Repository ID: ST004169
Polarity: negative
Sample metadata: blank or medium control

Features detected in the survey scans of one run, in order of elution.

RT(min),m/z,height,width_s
25.17,210.025,9.6e4,16
25.21,156.011,8.3e4,12
25.24,211.007,1.1e5,14
25.24,266.031,9.2e4,10
25.27,90.026,1.2e5,16
25.27,172.141,1.1e5,32
25.27,88.004,1.0e5,22
25.31,641.570,1.6e5,37
25.31,181.998,1.2e5,12
25.31,92.024,1.0e5,24
25.31,195.509,1.0e5,20
25.31,350.053,8.8e4,14
25.34,256.037,1.6e5,71
25.34,149.059,1.3e5,26
25.34,173.117,1.2e5,26
25.34,302.042,9.7e4,16
25.34,331.031,9.5e4,8
25.34,347.045,8.8e4,14
25.37,192.004,1.2e5,12
25.37,297.242,1.1e5,28
25.37,96.976,1.0e5,16
25.40,123.018,1.5e5,221
25.40,183.021,1.4e5,25
25.40,152.070,1.3e5,69
25.40,210.041,1.3e5,49
25.40,124.961,1.3e5,10
25.40,205.007,1.3e5,59
25.40,153.029,1.2e5,8
25.40,284.032,1.2e5,24
25.40,137.023,1.0e5,14
25.40,319.021,9.7e4,26
25.40,285.270,9.2e4,14
25.40,306.037,9.1e4,28
25.40,162.029,8.9e4,18
25.44,174.016,1.6e5,51
25.44,150.004,8.5e4,16
25.47,351.028,1.2e5,61
25.47,167.008,1.2e5,22
25.47,282.016,1.2e5,53
25.47,237.024,1.1e5,29
25.47,278.042,1.0e5,12
25.47,248.020,9.9e4,20
25.47,232.026,8.4e4,12
25.51,237.016,1.5e5,57
25.51,166.009,1.4e5,63
25.51,126.055,1.3e5,140
25.51,257.238,1.1e5,32
25.54,228.999,1.6e5,137
25.54,220.036,1.4e5,16
25.54,248.581,1.1e5,20
25.57,187.096,1.6e5,114
25.57,275.031,1.4e5,55
25.57,253.216,1.4e5,31
25.57,149.975,9.6e4,23
25.57,211.025,8.9e4,25
25.57,375.048,8.0e4,17
25.60,116.985,1.5e5,53
25.60,175.512,1.4e5,49
25.60,297.152,1.3e5,63
25.60,160.507,1.3e5,15
25.60,393.059,1.1e5,14
25.60,257.021,1.1e5,14
25.60,112.050,1.0e5,19
25.64,162.006,1.5e5,17
25.64,282.251,1.4e5,27
25.64,119.033,1.3e5,49
25.64,268.010,1.1e5,22
25.64,133.064,1.0e5,17
25.64,127.038,9.6e4,17
25.67,125.013,1.2e5,49
25.67,302.015,1.1e5,16
25.70,215.020,1.3e5,17
25.70,205.159,1.3e5,17
25.70,155.106,1.0e5,16
25.73,200.172,8.4e4,10
25.76,145.086,1.5e5,172
25.76,157.964,1.3e5,27
25.76,377.036,1.2e5,14
25.76,149.944,1.1e5,55
25.79,124.960,1.5e5,115
25.79,186.996,1.4e5,53
25.79,162.996,1.2e5,39
25.83,243.024,1.4e5,140
25.83,297.027,1.3e5,43
25.83,278.042,1.1e5,23
25.86,140.070,1.5e5,118
25.86,172.014,1.2e5,85
25.86,189.023,1.2e5,79
25.90,293.032,1.3e5,35
25.90,239.139,1.3e5,31
25.90,216.015,1.2e5,16
25.93,192.004,1.6e5,10
25.93,199.133,1.5e5,20
25.93,112.998,1.3e5,49
25.93,314.042,1.3e5,25
25.93,95.024,1.1e5,37
25.93,231.015,1.0e5,21
25.93,245.021,9.0e4,39
25.93,286.047,7.6e4,12
25.96,238.107,1.6e5,91
25.96,124.961,1.5e5,30
25.96,235.009,1.4e5,43
25.96,211.008,1.1e5,83
25.96,152.011,1.1e5,14
25.96,211.036,9.1e4,10
25.96,296.043,8.9e4,16
25.99,101.006,1.2e5,20
25.99,303.231,1.1e5,18
25.99,294.178,9.8e4,18
25.99,241.071,9.2e4,24
26.03,162.006,1.4e5,18
26.03,139.013,1.2e5,20
26.03,218.023,1.2e5,93
26.03,233.040,1.2e5,35
26.03,331.031,9.8e4,30
26.06,264.035,1.6e5,38
26.06,174.980,1.4e5,69
26.06,276.015,1.3e5,28
26.06,210.079,9.4e4,24
26.09,205.159,1.1e5,28
26.09,262.047,1.0e5,32
26.09,150.006,8.6e4,16
26.12,193.512,1.1e5,26
26.16,327.037,1.6e5,121
26.16,317.052,1.3e5,28
26.16,160.507,1.3e5,48
26.19,237.024,1.3e5,22
26.19,302.015,1.1e5,24
26.19,149.944,9.5e4,12
26.19,188.004,9.4e4,20
26.22,291.026,1.4e5,54
26.22,146.017,1.4e5,26
26.26,273.088,1.6e5,79
26.26,297.242,1.3e5,73
26.26,124.982,1.3e5,71
26.26,165.040,1.2e5,16
26.26,92.024,1.2e5,20
26.26,199.133,1.2e5,18
26.26,235.120,1.0e5,44
26.26,220.178,1.0e5,16
26.29,113.059,1.1e5,16
26.29,177.040,1.0e5,26
26.32,161.017,1.3e5,26
26.32,303.037,1.2e5,51
26.32,231.015,1.2e5,32
26.32,131.034,7.7e4,18
26.36,210.041,1.3e5,40
26.36,131.011,1.1e5,12
26.39,137.023,1.3e5,34
26.39,242.031,1.3e5,22
26.39,215.020,1.1e5,54
26.39,149.009,9.4e4,16
26.42,297.027,1.6e5,88
26.46,253.216,1.5e5,36
26.46,123.055,1.5e5,93
26.46,406.042,1.1e5,26
26.46,306.036,1.0e5,38
26.46,155.106,1.0e5,16
26.46,149.983,9.8e4,12
26.49,152.070,1.3e5,44
26.49,85.003,1.0e5,32
26.52,102.018,1.4e5,84
26.52,151.050,1.3e5,76
26.52,282.251,1.2e5,66
26.52,393.058,1.2e5,24
26.52,144.974,1.2e5,52
26.52,174.016,1.1e5,12
26.55,162.996,1.6e5,28
26.55,162.006,1.5e5,16
26.55,79.955,1.3e5,160
26.55,330.290,1.3e5,36
26.55,255.026,1.1e5,14
26.55,149.059,9.6e4,12
26.59,116.042,1.2e5,22
26.59,175.512,1.2e5,30
26.59,126.904,7.7e4,12
26.62,125.013,1.2e5,26
26.62,312.026,8.8e4,24
26.66,239.139,1.5e5,40
26.66,137.509,1.5e5,71
26.66,199.096,1.4e5,60
26.66,118.007,1.2e5,22
26.66,357.048,1.1e5,93
26.66,276.015,9.8e4,8
26.69,157.964,1.4e5,58
26.69,242.031,1.1e5,10
26.69,170.081,9.9e4,26
26.69,324.984,9.7e4,16
26.69,143.934,7.7e4,14
26.72,172.956,1.4e5,28
26.72,340.041,1.1e5,20
26.72,233.040,1.1e5,20
26.72,200.172,9.6e4,20
26.72,296.042,9.0e4,12
26.76,180.522,1.5e5,28
26.76,255.521,1.5e5,22
26.76,208.011,1.4e5,63
26.76,110.071,1.3e5,56
26.76,205.158,1.2e5,12
26.76,149.976,1.2e5,22
